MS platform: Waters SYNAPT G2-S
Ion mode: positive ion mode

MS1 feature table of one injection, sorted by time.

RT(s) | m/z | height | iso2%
513 | 218.107 | 3.2e2 | -
515 | 181.927 | 2.5e2 | -
515 | 277.140 | 1.9e2 | -
517 | 172.988 | 4.0e2 | -
517 | 99.962 | 3.1e2 | -
517 | 140.062 | 2.4e2 | -
518 | 174.007 | 3.8e2 | -
518 | 251.123 | 3.7e2 | -
518 | 208.940 | 3.0e2 | -
518 | 285.298 | 2.6e2 | -
518 | 253.139 | 2.5e2 | -
518 | 249.106 | 2.0e2 | -
520 | 140.989 | 3.3e2 | -
520 | 158.956 | 3.3e2 | -
520 | 199.144 | 2.9e2 | -
520 | 181.104 | 2.5e2 | -
520 | 192.142 | 1.8e2 | -
520 | 267.099 | 1.8e2 | -
521 | 312.328 | 4.3e2 | -
521 | 179.084 | 3.4e2 | -
521 | 234.080 | 2.7e2 | -
521 | 268.022 | 1.8e2 | -
522 | 135.073 | 4.2e2 | -
522 | 269.134 | 3.4e2 | -
522 | 265.139 | 3.2e2 | -
522 | 97.984 | 2.6e2 | -
522 | 172.972 | 2.6e2 | -
522 | 217.952 | 2.5e2 | -
522 | 138.966 | 2.2e2 | -
524 | 211.092 | 3.1e2 | -
524 | 145.029 | 2.3e2 | -
525 | 170.091 | 3.7e2 | -
525 | 174.143 | 3.1e2 | -
525 | 268.909 | 2.3e2 | -
525 | 121.040 | 1.9e2 | -
528 | 251.017 | 5.0e2 | -
528 | 116.969 | 3.4e2 | -
528 | 117.953 | 2.6e2 | -
528 | 429.246 | 2.5e2 | -
528 | 161.055 | 2.1e2 | -
528 | 78.992 | 1.9e2 | -
530 | 91.014 | 3.5e2 | -
530 | 219.053 | 3.4e2 | -
530 | 101.052 | 3.1e2 | -
530 | 112.960 | 2.3e2 | -
530 | 135.986 | 1.5e2 | -
531 | 357.175 | 4.5e2 | -
531 | 191.100 | 3.3e2 | -
531 | 329.158 | 3.3e2 | -
531 | 175.070 | 2.2e2 | -
533 | 87.997 | 3.5e2 | -
533 | 191.936 | 2.8e2 | -
533 | 179.065 | 2.5e2 | -
533 | 144.073 | 1.5e2 | -
534 | 387.239 | 4.6e2 | -
534 | 161.072 | 3.7e2 | -
534 | 140.063 | 2.9e2 | -
534 | 91.047 | 2.4e2 | -
534 | 119.079 | 2.4e2 | -
534 | 161.006 | 2.0e2 | -
534 | 311.202 | 2.0e2 | -
534 | 215.035 | 1.9e2 | -
535 | 179.101 | 3.0e2 | -
535 | 201.106 | 2.8e2 | -
535 | 383.152 | 2.5e2 | -
535 | 221.111 | 1.9e2 | -
535 | 293.109 | 1.5e2 | -
535 | 171.095 | 1.2e2 | -
536 | 133.059 | 4.7e2 | -
536 | 302.079 | 2.9e2 | -
536 | 124.949 | 2.8e2 | -
536 | 142.980 | 1.5e2 | -
538 | 126.966 | 4.3e2 | -
538 | 74.089 | 3.0e2 | -
538 | 107.079 | 3.0e2 | -
538 | 124.958 | 2.8e2 | -
538 | 163.106 | 2.6e2 | -
538 | 261.130 | 2.4e2 | -
540 | 172.128 | 3.0e2 | -
540 | 253.139 | 2.3e2 | -
540 | 117.063 | 1.9e2 | -
540 | 97.985 | 1.9e2 | -
542 | 101.053 | 3.6e2 | -
542 | 281.137 | 1.5e2 | -
543 | 174.144 | 3.5e2 | -
544 | 155.064 | 3.8e2 | -
544 | 191.102 | 2.7e2 | -
544 | 247.129 | 2.7e2 | -
544 | 189.086 | 2.1e2 | -
544 | 165.085 | 2.0e2 | -
545 | 206.186 | 3.4e2 | -
545 | 357.174 | 2.1e2 | -
545 | 285.298 | 1.8e2 | -
546 | 156.037 | 4.2e2 | -
546 | 182.186 | 3.4e2 | -
546 | 177.086 | 2.2e2 | -
546 | 235.128 | 3.5e2 | -
546 | 232.888 | 2.6e2 | -
546 | 249.145 | 2.4e2 | -
546 | 204.134 | 2.1e2 | -
546 | 312.324 | 1.9e2 | -
546 | 112.960 | 1.6e2 | -
546 | 208.094 | 1.4e2 | -
547 | 236.165 | 4.6e2 | -
547 | 199.177 | 3.7e2 | -
547 | 135.074 | 2.4e2 | -
548 | 138.967 | 3.2e2 | -
548 | 308.211 | 3.2e2 | -
548 | 281.100 | 2.7e2 | -
548 | 111.961 | 2.0e2 | -
548 | 384.268 | 1.8e2 | -
548 | 131.058 | 1.1e2 | -
549 | 235.167 | 2.2e2 | -
549 | 101.957 | 2.1e2 | -
549 | 156.885 | 1.7e2 | -
550 | 91.047 | 3.9e2 | -
550 | 269.134 | 3.1e2 | -
550 | 302.078 | 2.0e2 | -
550 | 227.123 | 1.9e2 | -
550 | 253.141 | 1.7e2 | -
550 | 118.079 | 1.4e2 | -
553 | 208.967 | 5.2e2 | -
553 | 236.161 | 5.2e2 | -
553 | 447.302 | 3.4e2 | -
553 | 215.049 | 1.7e2 | -
555 | 197.124 | 3.7e2 | -
555 | 158.090 | 3.2e2 | -
555 | 251.123 | 2.7e2 | -
555 | 87.998 | 2.7e2 | -
555 | 261.130 | 1.9e2 | -
555 | 236.935 | 1.7e2 | -
556 | 233.070 | 4.2e2 | -
556 | 213.105 | 3.4e2 | -
556 | 291.158 | 3.2e2 | -
556 | 165.987 | 2.3e2 | -
556 | 78.992 | 2.0e2 | -
557 | 112.949 | 4.4e2 | -
557 | 172.972 | 3.2e2 | -
557 | 140.956 | 2.9e2 | -
557 | 285.240 | 2.6e2 | -
557 | 175.071 | 2.6e2 | -
557 | 133.923 | 2.1e2 | -
557 | 109.094 | 1.4e2 | -
558 | 140.063 | 3.6e2 | -
558 | 208.939 | 2.3e2 | -
558 | 287.165 | 1.6e2 | -
558 | 93.968 | 1.6e2 | -
559 | 221.072 | 5.2e2 | -
559 | 415.237 | 4.5e2 | -
559 | 174.123 | 2.2e2 | -
559 | 295.072 | 1.9e2 | -
559 | 157.997 | 1.9e2 | -
559 | 114.084 | 1.7e2 | -
560 | 219.053 | 2.8e2 | -
560 | 216.125 | 2.3e2 | -
560 | 277.105 | 2.0e2 | -
561 | 317.050 | 3.4e2 | -
561 | 174.144 | 3.0e2 | -
561 | 301.105 | 1.9e2 | -
561 | 101.053 | 4.3e2 | -
561 | 271.150 | 3.1e2 | -
561 | 179.061 | 3.0e2 | -
561 | 301.177 | 2.5e2 | -
561 | 99.507 | 2.1e2 | -
561 | 219.134 | 1.9e2 | -
561 | 118.079 | 1.8e2 | -
561 | 141.929 | 1.5e2 | -
562 | 257.172 | 5.3e2 | -
562 | 351.239 | 4.0e2 | -
562 | 201.884 | 3.0e2 | -
562 | 127.950 | 2.3e2 | -
562 | 105.063 | 1.8e2 | -
562 | 285.239 | 1.5e2 | -
564 | 207.134 | 3.2e2 | -
564 | 293.110 | 2.1e2 | -
564 | 223.129 | 1.8e2 | -
564 | 151.917 | 1.6e2 | -
564 | 203.103 | 1.4e2 | -
567 | 285.166 | 3.7e2 | -
567 | 467.175 | 2.9e2 | -
567 | 159.110 | 2.5e2 | -
569 | 199.178 | 3.1e2 | -
569 | 91.046 | 1.8e2 | -
570 | 197.126 | 2.9e2 | -
570 | 145.094 | 2.7e2 | -
570 | 237.144 | 2.6e2 | -
570 | 124.950 | 2.1e2 | -
570 | 149.127 | 1.8e2 | -
572 | 245.135 | 4.0e2 | -
572 | 251.160 | 3.8e2 | -
572 | 310.207 | 2.1e2 | -
572 | 151.108 | 2.0e2 | -
572 | 186.998 | 2.0e2 | -
572 | 263.118 | 1.8e2 | -
572 | 111.961 | 1.8e2 | -
572 | 74.090 | 1.2e2 | -
573 | 338.347 | 2.1e2 | -
573 | 189.086 | 1.5e2 | -
573 | 285.298 | 1.5e2 | -
575 | 281.101 | 3.3e2 | -
